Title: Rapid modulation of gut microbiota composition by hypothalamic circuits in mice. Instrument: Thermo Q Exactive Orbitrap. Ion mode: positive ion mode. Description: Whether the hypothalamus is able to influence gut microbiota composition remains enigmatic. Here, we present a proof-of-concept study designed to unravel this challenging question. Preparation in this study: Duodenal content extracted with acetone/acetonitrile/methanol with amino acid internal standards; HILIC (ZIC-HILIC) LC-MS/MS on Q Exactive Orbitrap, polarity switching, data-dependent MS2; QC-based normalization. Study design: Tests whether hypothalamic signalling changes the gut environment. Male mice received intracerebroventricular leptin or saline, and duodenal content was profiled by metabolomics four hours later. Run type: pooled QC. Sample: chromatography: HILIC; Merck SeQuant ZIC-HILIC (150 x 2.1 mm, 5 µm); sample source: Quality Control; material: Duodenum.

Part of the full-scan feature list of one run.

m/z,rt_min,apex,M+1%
168.1229,1.42,5.0e5,-
258.1696,1.42,4.8e5,-
64.0159,1.42,4.0e5,-
186.1123,1.42,3.4e5,-
105.0423,1.42,3.3e5,-
152.0647,1.42,2.7e5,-
79.9897,1.42,2.1e5,-
170.1174,1.42,1.7e5,-
182.0811,1.42,1.2e5,-
245.1492,1.48,1.9e6,-
318.1476,1.48,1.8e6,-
239.1484,1.48,1.7e6,-
149.0742,1.48,1.4e6,11
356.2536,1.48,1.2e6,-
424.3050,1.48,1.2e6,28
160.0967,1.48,1.2e6,-
376.1892,1.48,1.0e6,-
358.1787,1.48,7.1e5,-
360.1943,1.48,7.0e5,-
300.2011,1.48,6.8e5,-
273.1804,1.48,6.7e5,18
176.0375,1.48,6.4e5,-
231.1336,1.48,5.7e5,-
146.0811,1.48,4.8e5,-
212.1279,1.48,3.9e5,-
158.0810,1.48,3.5e5,-
144.0655,1.48,2.1e5,-
378.1499,1.48,1.3e5,-
203.1389,1.48,1.0e5,-
142.0862,1.48,8.1e4,-
119.0605,1.53,2.0e6,-
279.1369,1.53,1.7e6,-
79.0412,1.53,1.7e6,-
372.2923,1.53,1.5e6,-
164.0816,1.53,1.4e6,-
372.2485,1.53,1.1e6,-
80.0493,1.53,8.1e5,-
344.2275,1.53,7.8e5,-
115.0500,1.53,4.3e5,-
215.1388,1.53,4.2e5,-
243.1699,1.53,3.3e5,-
489.2709,1.53,3.1e5,-
400.3233,1.53,2.2e5,-
390.2046,1.53,1.7e5,-
204.1230,1.53,1.5e5,-
101.0709,1.53,1.1e5,-
301.1754,1.53,9.8e4,-
89.0709,1.53,9.4e4,-
314.2068,1.59,1.9e6,-
328.2224,1.59,1.5e6,17
217.1181,1.59,9.5e5,-
132.0655,1.59,8.7e5,-
358.2328,1.59,7.9e5,-
401.2385,1.59,7.3e5,-
443.2859,1.59,6.7e5,-
325.2117,1.59,6.5e5,-
362.1737,1.59,5.8e5,-
344.2174,1.59,5.5e5,-
441.3066,1.59,4.5e5,-
376.2225,1.59,4.2e5,-
169.0970,1.59,2.7e5,-
498.3274,1.59,1.9e5,-
151.0865,1.59,7.4e4,-
385.2439,1.64,1.8e6,17
246.1519,1.64,1.7e6,10
302.1706,1.64,9.5e5,-
152.1069,1.64,7.8e5,-
102.0913,1.64,7.0e5,-
388.2535,1.64,6.0e5,-
377.2275,1.64,5.3e5,-
208.0636,1.64,4.8e5,-
401.1847,1.64,3.9e5,-
230.1649,1.64,2.8e5,-
229.1543,1.64,1.8e5,-
126.0912,1.64,1.8e5,-
299.1386,1.64,1.6e5,-
802.6759,1.64,1.6e5,-
128.1069,1.64,1.3e5,-
267.1715,1.64,5.7e4,-
256.1023,1.69,1.9e6,-
340.0845,1.69,1.8e6,-
187.1076,1.69,1.6e6,-
427.2911,1.69,1.5e6,-
139.0501,1.69,1.4e6,-
357.1109,1.69,1.3e6,-
404.2273,1.69,1.1e6,-
417.2160,1.69,9.7e5,-
718.5805,1.69,8.3e5,-
193.1587,1.69,6.7e5,-
227.1751,1.69,5.6e5,-
164.0930,1.69,3.6e5,-
202.1073,1.69,3.4e5,-
373.2215,1.69,2.8e5,-
198.1124,1.69,2.7e5,-
223.1691,1.69,2.5e5,-
445.2648,1.69,2.4e5,-
232.1364,1.69,2.1e5,-
135.1166,1.69,2.0e5,-
387.2227,1.69,1.4e5,-
81.0643,1.69,4.5e4,-
716.5663,1.75,1.6e6,-
542.3544,1.75,9.9e5,-
363.2121,1.75,5.4e5,-
479.2499,1.75,2.4e5,-
346.1967,1.80,1.8e6,-
261.1442,1.80,1.8e6,-
376.1531,1.80,1.5e6,-
432.2798,1.80,4.1e5,-
484.3626,1.80,4.0e5,29
290.1165,1.80,3.7e5,-
348.1580,1.80,2.6e5,-
186.0760,1.80,1.7e5,-
314.1706,1.80,8.1e4,-
481.3269,1.86,1.4e6,-
154.0498,1.86,9.2e5,-
178.0895,1.86,7.1e5,-
245.1493,1.86,5.6e5,-
464.3001,1.86,5.1e5,-
390.2348,1.86,3.7e5,-
227.1388,1.86,3.5e5,-
127.0865,1.86,3.0e5,-
316.1320,1.86,1.7e5,-
326.2069,1.86,1.6e5,-
390.1686,1.86,1.5e5,-
243.1337,1.86,1.5e5,-
546.3090,1.86,1.1e5,-
512.3432,1.86,9.7e4,-
615.3196,1.86,7.4e4,-
85.0666,1.86,7.4e4,-
291.1547,1.91,1.8e6,-
403.2004,1.91,1.1e6,19
385.2440,1.91,1.0e6,20
176.0375,1.91,8.2e5,-
114.0550,1.91,7.7e5,-
290.1417,1.91,5.5e5,-
247.1285,1.91,4.6e5,-
295.0777,1.91,4.6e5,-
224.0764,1.91,4.4e5,-
411.2117,1.91,3.9e5,-
154.0617,1.91,3.2e5,-
358.1964,1.91,3.1e5,-
184.0967,1.91,2.8e5,-
277.1216,1.91,2.7e5,-
218.1209,1.91,2.7e5,-
199.1076,1.91,2.3e5,-
208.0460,1.91,2.1e5,-
501.2914,1.91,2.1e5,-
362.1375,1.91,2.0e5,-
469.3018,1.91,2.0e5,-
416.2104,1.91,2.0e5,-
272.1312,1.91,1.8e5,-
230.1022,1.91,1.8e5,-
204.0689,1.91,1.5e5,-
459.2811,1.91,1.5e5,-
473.2963,1.91,1.5e5,-
141.1134,1.91,1.4e5,-
433.2111,1.91,1.4e5,-
214.1072,1.91,1.3e5,-
473.2251,1.91,1.3e5,-
335.1614,1.91,1.3e5,-
81.0474,1.91,1.2e5,-
209.0919,1.91,1.1e5,-
457.2657,1.91,1.0e5,-
138.0549,1.91,6.3e4,-
133.0760,1.91,5.5e4,-
137.0709,1.91,4.9e4,-
208.0637,1.97,1.4e6,-
286.1757,1.97,1.3e6,-
176.0739,1.97,1.2e6,8
316.1862,1.97,7.3e5,-
259.1649,1.97,4.2e5,-
88.0757,1.97,3.9e5,-
415.2545,1.97,3.2e5,-
177.1637,1.97,3.0e5,-
340.2225,1.97,2.8e5,-
195.1742,1.97,2.8e5,-
234.1850,1.97,2.6e5,-
476.3060,1.97,2.6e5,-
444.2223,1.97,2.4e5,-
401.2389,1.97,2.3e5,-
413.2390,1.97,2.3e5,-
255.1336,1.97,2.0e5,-
486.2881,1.97,1.7e5,-
470.2961,1.97,1.7e5,-
117.0738,1.97,9.7e4,-
419.1949,1.97,8.7e4,-
287.1960,1.97,7.2e4,-
372.2125,1.97,7.1e4,-
114.0620,1.97,7.0e4,-
121.1012,1.97,5.9e4,-
95.0566,1.97,4.8e4,-
137.0457,2.02,1.4e6,-
100.0756,2.02,1.3e6,-
417.2337,2.02,9.7e5,-
344.2175,2.02,5.7e5,-
173.1284,2.02,4.6e5,-
123.0853,2.02,3.9e5,-
172.0966,2.02,3.8e5,-
328.1863,2.02,2.5e5,-
188.0739,2.02,2.3e5,-
614.3163,2.02,2.0e5,-
526.2685,2.02,1.9e5,-
504.2481,2.02,1.6e5,-
166.1225,2.02,1.3e5,-
555.3498,2.02,1.1e5,-
229.1180,2.02,1.0e5,-
157.0971,2.02,9.7e4,-
168.1018,2.02,9.0e4,-
515.2860,2.02,7.6e4,-
294.2272,2.02,6.6e4,-
131.1178,2.02,5.9e4,-
152.0584,2.02,5.4e4,-
425.2389,2.07,1.2e6,-
497.3579,2.07,1.0e6,-
669.4140,2.07,9.8e5,41
844.6862,2.07,9.3e5,52
190.1072,2.07,8.9e5,-
334.1425,2.07,8.3e5,-
480.3314,2.07,6.4e5,29
332.1632,2.07,5.7e5,-
472.2220,2.07,5.4e5,-
170.0810,2.07,4.5e5,-
185.1283,2.07,4.2e5,-
213.1232,2.07,3.9e5,-
155.1178,2.07,3.2e5,-
342.2017,2.07,2.8e5,-
568.4565,2.07,2.6e5,-
399.2234,2.07,2.6e5,-
83.0811,2.07,2.1e5,-
483.3427,2.07,1.6e5,-
164.0374,2.07,1.5e5,-
293.1490,2.07,1.4e5,-
263.1058,2.07,1.2e5,-
320.1600,2.07,1.2e5,-
159.1127,2.07,1.1e5,-
224.1279,2.07,1.0e5,-
279.1338,2.07,1.0e5,-
510.3272,2.07,9.8e4,-
385.1852,2.07,8.8e4,-
832.6869,2.07,8.1e4,-
167.0735,2.07,6.3e4,-
444.2448,2.13,1.5e6,23
183.1127,2.13,6.9e5,-
551.2854,2.13,6.8e5,-
461.2713,2.13,6.4e5,-
164.0738,2.13,6.2e5,-
540.4255,2.13,2.4e5,35
141.0037,2.13,2.1e5,-
818.6704,2.13,2.0e5,52
595.3805,2.13,1.4e5,-
261.1267,2.13,8.0e4,-
182.1176,2.13,6.3e4,-
291.1004,2.18,1.6e6,-
408.2926,2.18,1.3e6,-
884.5426,2.18,6.4e5,57
139.1117,2.18,4.1e5,-
402.1689,2.18,3.3e5,-
278.2111,2.18,2.9e5,-
169.0971,2.18,2.9e5,-
762.6078,2.18,2.2e5,-
441.2702,2.18,1.8e5,-
790.6394,2.18,1.8e5,61
520.3323,2.18,1.0e5,-
158.0811,2.18,7.4e4,-
165.1022,2.18,4.4e4,-
526.3229,2.24,6.4e5,-
597.3059,2.24,5.4e5,29
389.1848,2.24,2.6e5,-
291.1658,2.24,2.3e5,-
447.2596,2.24,2.0e5,-
288.1438,2.24,1.5e5,-
860.5423,2.24,9.5e4,-
288.1551,2.24,7.1e4,-
534.3465,2.24,6.3e4,-
167.0814,2.24,5.8e4,-
95.0633,2.24,5.3e4,-
199.1805,2.24,3.8e4,-
361.1963,2.30,5.3e5,-
141.1022,2.30,5.0e5,-
332.1811,2.30,4.6e5,-
320.1269,2.30,3.5e5,-
250.0931,2.30,3.3e5,-
329.1525,2.30,3.2e5,-
226.1184,2.30,1.4e5,-
246.0970,2.30,9.1e4,-
413.2754,2.35,1.8e6,21
217.1181,2.35,1.1e6,-
435.1903,2.35,6.8e5,-
496.3120,2.35,6.6e5,29
340.2301,2.35,6.0e5,-
272.1601,2.35,5.0e5,-
838.5564,2.35,3.8e5,44
261.1442,2.35,3.2e5,-
277.0849,2.35,2.7e5,-
83.0407,2.35,1.6e5,-
366.1756,2.35,1.2e5,-
126.0913,2.35,1.1e5,-
81.0427,2.35,9.1e4,-
314.1705,2.35,8.9e4,-
385.2723,2.35,7.3e4,-
200.0916,2.35,7.2e4,-
330.2787,2.35,5.4e4,-
459.2809,2.35,5.1e4,-
95.0572,2.35,4.7e4,-
357.2128,2.40,1.0e6,17
427.2547,2.40,9.2e5,21
836.5425,2.40,8.6e5,49
258.1445,2.40,6.2e5,-
248.1139,2.40,5.6e5,-
162.0760,2.40,3.7e5,-
335.1808,2.40,3.2e5,-
445.2651,2.40,2.5e5,-
484.2761,2.40,2.3e5,-
392.1912,2.40,2.1e5,-
482.3292,2.40,2.0e5,24
450.2694,2.40,1.4e5,-
176.0917,2.40,1.3e5,-
264.1437,2.40,1.3e5,-
234.0792,2.40,1.2e5,-
448.2535,2.40,1.1e5,-
812.5421,2.40,1.0e5,-
394.1963,2.40,1.0e5,-
583.2905,2.40,1.0e5,-
429.2340,2.40,9.0e4,-
374.1625,2.40,8.6e4,-
514.3226,2.40,6.2e4,-
114.0701,2.40,5.0e4,-
83.0673,2.40,4.5e4,-
399.2597,2.46,1.2e6,21
359.1919,2.46,1.1e6,14
180.0879,2.46,6.4e5,-
486.2919,2.46,3.5e5,-
376.2185,2.46,3.4e5,-
544.3127,2.46,2.1e5,-
388.1530,2.46,1.7e5,-
480.2775,2.46,1.7e5,-
418.2261,2.46,1.2e5,-
287.1598,2.46,9.9e4,-
564.3583,2.46,7.0e4,-
463.2221,2.46,6.7e4,-
168.1230,2.46,4.6e4,-
123.0854,2.52,9.3e5,6
256.1288,2.52,9.2e5,-
185.0919,2.52,3.2e5,-
161.0920,2.52,3.2e5,-
540.3383,2.52,2.0e5,36
434.2374,2.52,1.9e5,-
232.1291,2.52,1.7e5,-
557.3610,2.52,1.3e5,-
327.1657,2.52,1.2e5,-
147.0763,2.57,5.8e5,-
484.3126,2.57,5.1e5,-
129.0657,2.57,3.1e5,-
524.3436,2.57,3.0e5,-
223.1690,2.57,1.4e5,-
573.3564,2.57,6.8e4,-
626.3881,2.57,6.6e4,-
385.2075,2.57,6.5e4,-
235.1692,2.57,4.5e4,-
105.0698,2.57,3.9e4,-
106.0684,2.57,3.5e4,-
529.2938,2.62,9.8e5,30
371.2284,2.62,7.8e5,17
512.3074,2.62,6.7e5,-
276.1009,2.62,6.6e5,-
202.1073,2.62,6.3e5,-
321.1110,2.62,6.1e5,-
788.5425,2.62,4.7e5,45
385.2440,2.62,3.9e5,-
769.4808,2.62,3.9e5,-
146.0270,2.62,3.6e5,-
226.1435,2.62,2.5e5,-
442.2654,2.62,2.5e5,-
790.5583,2.62,2.4e5,49
411.2597,2.62,2.2e5,-
303.1547,2.62,2.1e5,-
284.1601,2.62,2.0e5,-
431.2493,2.62,1.9e5,-
375.1691,2.62,1.7e5,-
387.2231,2.62,1.5e5,-
666.3838,2.62,1.4e5,-
318.1656,2.62,1.4e5,-
344.1810,2.62,1.2e5,-
742.5374,2.62,1.2e5,-
364.1531,2.62,1.1e5,-
315.1367,2.62,1.1e5,-
255.1336,2.62,1.0e5,-
770.5676,2.62,1.0e5,-
337.2727,2.62,9.3e4,-
231.1698,2.62,7.0e4,-
126.0661,2.62,6.4e4,-
215.1025,2.62,6.2e4,-
744.5518,2.62,5.9e4,-
443.2497,2.62,5.9e4,-
210.1124,2.62,5.1e4,-
417.1794,2.62,4.8e4,-
86.0711,2.62,4.6e4,-
189.0869,2.68,1.0e6,-
150.0773,2.68,2.4e5,-
340.2589,2.68,2.2e5,-
